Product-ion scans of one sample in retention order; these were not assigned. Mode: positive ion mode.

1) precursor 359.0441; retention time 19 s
359.0440:999 269.0487:646 199.9906:202 287.0592:167 204.0244:146 301.0385:136 132.0032:109 62.9822:95 257.0487:89 255.0329:80 138.0527:61 315.0542:53 134.0189:51 146.0190:43 226.0061:36 160.0347:31 189.0612:26 271.0646:24 283.0278:20

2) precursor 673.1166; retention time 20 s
337.0622:999 315.0799:799 381.0272:234 199.9908:79 204.0254:68 217.0558:64 409.8118:58 549.4583:57 295.7219:54 203.0769:53 59.9598:37

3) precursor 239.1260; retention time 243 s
239.1253:999 181.0838:125 123.0804:90 121.1008:70 135.1174:67 95.0852:62 101.8900:60 119.1614:55

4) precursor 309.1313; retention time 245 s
309.1310:999 91.8907:84 74.8990:44 79.8780:43 74.8947:41

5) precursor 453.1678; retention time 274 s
453.1678:999 313.3551:209 313.3870:72 229.0845:71

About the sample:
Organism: Homo sapiens
Mass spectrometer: Q Exactive
Study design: Untargeted LC-MS/MS profiling of plasma from patients with osteoarthritis. The runs are individual patient samples together with pooled QC and blanks, with no comparison groups.
Clinical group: osteoarthritis
Material: plasma
Study: 05122022 Osteoarthritis plasma
Keywords: plasma, arthritis
Repository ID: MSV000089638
